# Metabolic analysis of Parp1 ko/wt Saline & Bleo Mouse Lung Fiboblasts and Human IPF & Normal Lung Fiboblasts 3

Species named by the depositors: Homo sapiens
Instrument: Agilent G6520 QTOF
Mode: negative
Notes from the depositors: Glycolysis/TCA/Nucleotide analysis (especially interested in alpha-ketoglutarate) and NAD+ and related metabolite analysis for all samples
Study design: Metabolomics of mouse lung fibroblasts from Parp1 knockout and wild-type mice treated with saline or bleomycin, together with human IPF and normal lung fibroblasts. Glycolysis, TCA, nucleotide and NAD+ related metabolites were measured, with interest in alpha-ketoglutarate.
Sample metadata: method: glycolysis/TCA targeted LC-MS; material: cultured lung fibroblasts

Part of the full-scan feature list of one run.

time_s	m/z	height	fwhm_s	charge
209	465.303	4.5e3	14	1
209	335.224	3.2e3	16	1
209	351.220	2.1e3	18	-
209	452.276	2.1e3	24	1
210	130.062	2.3e3	18	-
212	759.518	2.3e3	31	1
212	381.230	1.8e3	18	-
213	307.194	4.7e3	19	1
213	321.209	3.8e3	17	-
213	450.263	2.0e3	17	-
215	761.534	3.1e3	34	-
216	767.521	2.6e3	13	-
216	337.206	2.4e3	18	-
217	773.532	5.3e4	32	1
217	745.500	1.4e4	33	1
217	429.079	2.2e3	11	1
219	775.545	2.3e4	41	1
219	293.178	1.2e4	16	1
219	429.076	2.5e3	16	-
219	323.191	2.0e3	17	-
220	747.517	8.7e4	30	1
220	353.202	2.2e3	18	1
222	309.174	3.0e3	18	-
223	777.555	3.0e3	41	-
223	733.501	3.0e3	25	-
224	279.163	6.0e3	19	-
224	266.150	2.5e3	23	-
224	762.537	1.8e3	37	-
225	339.199	1.2e4	17	-
225	134.046	2.9e3	45	-
226	250.144	2.6e3	14	-
227	265.147	1.8e4	19	-
227	719.485	8.3e3	25	1
227	367.358	2.6e3	11	-
227	381.372	2.0e3	23	1
228	340.202	2.8e3	19	-
229	325.183	2.2e4	20	-
230	327.186	2.0e3	9	-
232	326.187	5.1e3	19	-
235	367.355	2.3e3	26	-
235	465.291	2.0e3	13	-
236	312.170	5.2e3	20	-
240	311.167	2.4e4	22	-
240	248.972	9.0e3	58	1
240	339.325	2.7e3	27	-
240	313.167	1.9e3	14	-
241	217.029	2.0e4	135	-
244	297.152	8.8e3	20	1
245	215.032	5.6e4	122	-
245	181.070	4.1e3	102	-
245	367.104	1.8e3	21	-
246	359.294	3.4e3	22	-
246	275.167	2.2e3	23	-
249	311.293	5.0e3	26	1
249	309.278	4.7e3	27	-
249	216.035	4.6e3	117	-
249	333.277	3.3e3	25	-
249	357.278	3.0e3	22	1
250	355.271	2.5e3	19	-
252	363.209	4.2e3	25	-
252	365.223	2.7e3	9	-
252	367.233	1.8e3	16	1
252	218.033	1.8e3	57	-
254	329.247	3.9e4	28	-
254	331.263	2.2e4	25	1
254	113.023	4.2e3	118	-
254	507.297	2.4e3	26	-
255	463.326	5.0e3	27	1
256	307.262	5.1e3	28	1
258	379.250	2.6e3	29	1
258	319.250	2.2e3	20	-
259	297.276	2.5e3	24	1
260	341.209	4.0e3	29	-
261	283.264	3.0e5	29	1
261	327.232	7.2e4	26	1
261	305.245	2.8e4	30	1
261	365.219	2.8e3	28	1
262	303.232	3.2e5	29	1
262	130.086	1.3e5	71	1
262	310.148	1.7e4	56	-
262	483.294	7.5e3	25	1
262	461.309	2.5e3	28	1
263	330.251	9.6e3	25	-
264	339.208	9.9e3	32	1
264	340.210	2.3e3	31	-
266	89.024	6.0e3	117	-
266	295.263	2.6e3	28	-
266	321.216	2.0e3	31	-
268	281.248	1.3e5	32	1
268	885.549	8.5e4	49	1
269	301.216	3.4e4	31	1
269	870.556	7.4e3	47	1
272	121.030	4.1e3	31	-
272	161.044	3.1e3	146	-
272	351.221	1.9e3	10	-
274	869.552	1.4e4	46	-
275	883.533	1.9e4	43	1
275	261.059	2.2e3	111	-
276	270.251	2.4e3	33	-
276	983.997	2.2e3	118	1
277	888.559	3.9e3	46	-
278	277.216	4.2e3	32	-
279	269.248	1.0e4	36	-
281	279.232	3.5e4	32	1
281	267.232	7.8e3	32	1
281	297.249	2.0e3	5	-
282	311.162	3.2e3	20	-
283	857.518	7.5e3	44	1
283	251.200	3.7e3	13	-
284	255.232	2.4e5	33	1
284	435.295	3.2e3	28	1
289	296.135	2.1e3	15	-
290	168.066	6.9e3	41	-
290	249.184	2.8e3	33	-
290	351.219	2.6e3	25	-
291	253.217	6.4e4	33	1
291	251.201	4.0e3	28	1
292	293.179	3.0e3	48	-
292	319.233	1.7e3	18	-
293	557.285	4.9e3	37	-
294	241.217	1.1e4	37	-
294	311.163	2.2e3	26	1
295	296.134	1.9e3	30	-
297	533.285	1.9e3	38	1
298	150.052	1.9e3	29	-
299	187.006	2.9e3	27	-
300	555.271	1.5e4	36	1
301	531.271	5.5e3	38	-
301	297.243	1.9e3	14	-
302	243.063	5.2e3	82	-
302	242.219	2.3e3	39	-
303	319.227	3.5e3	40	-
303	157.036	2.1e3	46	-
308	227.201	2.2e4	38	1
308	483.272	2.5e3	46	-
309	532.274	1.8e3	40	-
310	225.185	2.2e3	44	-
311	509.287	1.3e4	40	1
312	296.134	2.2e3	45	-
312	269.236	2.0e3	17	-
319	507.271	3.5e3	44	-
319	881.022	1.9e3	43	1
322	353.048	4.4e3	35	-
323	418.110	2.3e4	57	-
324	88.040	4.8e3	64	-
324	180.059	4.8e3	132	-
324	482.174	4.1e3	44	-
324	213.185	3.6e3	48	1
324	299.201	2.7e3	22	-
324	249.030	2.3e3	16	-
325	134.894	3.3e3	199	-
327	199.169	4.2e3	53	1
328	151.041	2.4e3	32	-
328	117.074	2.1e3	64	-
329	420.108	8.0e3	58	-
329	419.114	4.4e3	47	-
330	114.055	9.9e3	76	-
332	248.972	1.0e4	343	-
333	179.055	5.8e4	140	-
336	116.071	2.3e4	85	-
336	239.076	2.2e4	132	-
336	299.200	2.7e3	25	1
341	249.033	2.3e3	15	-
343	240.079	2.4e3	132	-
348	344.134	1.8e3	49	-
352	293.175	2.3e3	71	-
359	185.154	1.9e3	71	-
359	115.072	1.8e3	43	-
373	164.071	4.3e4	73	-
373	147.044	3.0e3	63	-
375	203.082	1.7e4	52	1
376	1042.041	1.8e3	254	-
382	294.069	3.5e3	78	-
382	193.053	1.9e3	218	-
384	165.074	4.9e3	75	-
386	292.071	9.0e3	106	1
386	316.115	6.4e3	125	-
390	242.079	1.0e4	105	-
394	282.083	1.8e3	86	-
402	148.043	8.0e3	92	-
402	217.019	3.8e3	27	-
423	171.137	3.2e3	139	-
427	261.057	3.5e3	145	-
436	241.216	2.1e3	222	-
439	249.034	3.9e3	116	-
443	247.040	8.9e3	131	-
443	135.031	8.0e3	60	-
450	157.123	1.0e4	74	1
453	130.052	3.6e3	112	-
453	193.053	2.1e3	137	-
461	285.100	2.8e3	376	-
463	172.957	2.1e3	140	-
465	217.012	2.3e3	19	-
467	175.042	1.2e4	428	-
471	217.006	2.6e3	15	-
475	1151.705	2.1e3	22	-
476	173.116	2.1e3	25	-
477	143.107	4.3e3	24	-
479	599.318	3.2e4	16	1
479	129.055	2.3e4	17	-
479	498.287	2.1e3	15	1
480	165.978	5.7e3	12	1
481	323.106	2.0e4	13	1
481	359.082	2.1e3	15	-
482	245.129	2.5e3	14	1
482	585.334	1.8e3	7	1
483	343.088	1.7e4	16	1
483	329.189	9.6e3	14	1
483	229.134	4.4e3	17	-
484	307.111	5.8e4	18	1
484	137.024	2.4e3	15	-
485	615.230	3.3e3	11	-
486	619.287	1.1e4	16	1
486	597.303	5.4e3	14	1
487	583.326	7.3e3	13	1
490	370.106	1.0e4	10	1
490	61.988	4.2e3	13	-
490	983.996	2.1e3	230	-
491	571.288	2.6e3	14	1
493	414.212	9.1e3	11	1
493	270.207	2.2e3	14	-
494	333.205	2.9e3	14	-
495	351.216	2.4e4	13	1
495	315.192	3.0e3	13	-
495	115.040	2.5e3	15	-
496	387.193	7.9e3	14	-
496	822.556	2.0e3	18	-
496	159.101	1.9e3	18	-
497	389.192	3.2e3	12	-
497	187.132	2.3e3	13	-
497	353.229	1.8e3	18	-
499	157.086	1.8e3	24	-
500	836.542	3.6e4	16	1
500	834.527	3.4e4	16	1
500	838.557	1.9e4	18	1
500	207.069	9.4e3	395	-
500	796.540	2.4e3	21	1
501	171.102	2.9e3	46	-
501	794.530	2.0e3	17	1
502	581.956	2.0e3	59	-
503	810.527	3.1e4	17	1
503	808.511	4.9e3	17	1
503	785.976	2.0e3	4	-
504	165.055	2.8e3	12	-
505	812.541	2.0e4	18	1
506	115.075	4.0e3	19	-
509	131.071	4.4e3	15	1
509	383.242	2.9e3	17	-
509	782.497	2.2e3	16	1
510	145.086	2.0e3	30	-
512	788.542	2.1e4	29	1
512	786.527	2.1e4	20	1
513	784.511	3.1e3	19	1
513	774.530	2.1e3	31	-
516	371.059	2.4e3	17	1
517	760.512	1.6e4	22	1
518	824.545	2.4e3	24	1
520	242.175	2.7e4	15	1
521	758.495	2.7e3	18	-
522	278.152	2.4e3	14	-
524	206.082	3.2e3	16	-
525	236.091	1.9e3	14	-
529	193.066	4.1e3	10	-
530	192.066	2.8e4	14	-
532	267.073	7.7e3	29	-
532	448.305	3.5e3	14	1
535	134.894	2.9e3	202	-
536	247.040	6.5e3	38	1
539	180.066	5.5e4	29	1
541	172.097	3.8e3	17	1
543	285.101	2.0e3	84	-
546	176.038	9.5e3	17	1
547	228.159	2.1e3	15	-
555	121.029	3.6e3	20	-
555	896.037	3.2e3	7	-
556	251.019	3.4e3	17	-
556	79.957	2.6e3	25	-
556	250.024	2.3e3	24	-
559	124.007	4.5e5	26	1
559	249.021	3.1e4	24	-
559	499.049	2.5e4	21	1
559	749.078	1.2e4	17	1
559	874.093	1.0e4	15	1
559	537.005	2.8e3	28	-
559	626.061	2.3e3	17	1
560	521.031	3.9e3	27	-
560	896.047	2.6e3	12	-
561	624.064	8.0e3	17	-
561	999.105	3.0e3	15	1
561	374.036	2.7e3	19	-
562	771.060	2.8e3	20	-
563	190.053	2.2e3	18	-
565	178.050	2.1e3	17	-
567	286.977	4.6e3	36	-
568	271.003	7.8e3	38	-
572	166.017	1.3e4	17	-
572	896.018	3.6e3	15	-
572	857.973	2.2e3	15	-
572	605.995	2.2e3	14	-
576	222.043	3.7e3	16	-
576	152.002	2.4e3	17	-
577	181.965	1.8e3	25	-
579	292.057	2.0e3	46	-
584	118.050	3.2e4	30	-
584	196.028	2.7e3	19	-
586	74.024	4.4e3	32	-
590	249.030	2.4e3	7	1
593	125.003	2.0e3	17	-
594	217.003	4.4e3	121	-
597	109.040	3.5e3	37	-
597	329.088	1.8e3	18	-
598	329.085	1.9e3	28	-
599	127.050	3.1e4	41	-
599	203.020	5.5e3	41	-
599	313.112	3.9e3	27	1
599	227.068	2.0e3	6	-
600	146.064	2.5e4	41	1
603	145.061	3.9e5	40	-
606	128.036	1.3e4	43	-
606	205.018	2.3e3	38	-
606	227.066	2.0e3	12	-
608	218.994	2.2e3	32	-
627	328.150	2.0e3	16	-
631	263.053	1.8e3	24	-
632	215.040	2.8e3	16	-
633	261.056	4.5e3	28	-
635	247.040	1.6e4	27	1
635	274.050	1.9e3	28	-
636	208.933	2.3e3	15	-
637	304.096	1.9e3	14	-
639	154.061	3.3e4	25	1
640	202.052	1.1e4	10	-
640	216.067	4.7e3	10	-
640	201.057	2.5e3	10	-
640	286.933	1.8e3	8	-
641	215.052	3.0e3	16	-
641	220.066	2.0e3	9	-
641	270.974	1.9e3	21	-
642	293.033	5.1e3	11	1
643	221.012	4.5e4	14	1
643	298.989	2.4e4	9	1
644	148.990	5.0e3	14	-
645	214.048	3.8e4	27	-
645	131.045	1.6e4	20	1
645	113.035	2.9e3	18	-
645	114.021	2.6e3	18	-
646	115.021	3.1e3	14	-
647	187.042	6.2e4	11	1
647	186.045	1.4e4	11	-
648	1010.025	4.6e4	14	1
649	140.011	2.6e3	23	-
649	171.027	2.4e3	13	-
649	272.005	2.4e3	21	-
650	524.298	1.5e4	15	1
650	89.025	2.1e3	20	-
650	205.017	1.8e3	19	-
656	137.035	4.2e3	13	-
656	181.049	4.0e3	11	-
658	190.071	7.2e3	11	-
658	261.057	2.4e3	20	-
660	160.061	5.7e3	12	-
662	189.039	3.7e3	13	-
664	199.073	2.0e3	12	-
666	254.079	6.6e3	14	-
666	322.075	2.5e3	12	-
667	218.103	8.8e4	15	1
667	146.079	3.7e3	16	-
667	437.211	1.8e3	12	-
669	256.077	2.3e3	16	1
676	340.106	1.9e3	16	-
677	128.035	1.7e5	15	1
677	185.994	2.8e3	16	-
678	256.236	1.9e3	159	-
683	204.087	2.4e3	14	-
686	301.056	2.6e3	14	1
687	185.021	7.2e3	14	-
688	74.025	1.9e3	13	-
690	146.045	1.9e4	13	1
690	116.035	2.6e3	13	-
691	249.034	2.4e3	20	-
692	192.034	3.7e3	16	-
694	236.060	2.2e3	16	-
698	217.082	7.9e3	11	-
699	187.072	3.7e4	15	1
702	173.056	6.8e3	14	-
702	211.001	1.9e3	17	-
707	208.029	2.6e3	16	-
708	208.027	2.3e3	15	-
710	135.029	6.7e3	21	-
711	217.003	4.2e3	108	1
711	785.977	3.5e3	9	-
743	245.042	5.9e3	29	-
743	176.983	4.1e3	136	-
744	246.980	2.2e3	26	-
746	246.977	2.1e3	8	-
747	173.103	3.8e3	61	1
750	195.050	2.6e4	40	-
752	223.019	4.2e3	68	-
753	181.008	1.8e3	75	-
754	59.014	1.7e4	87	-
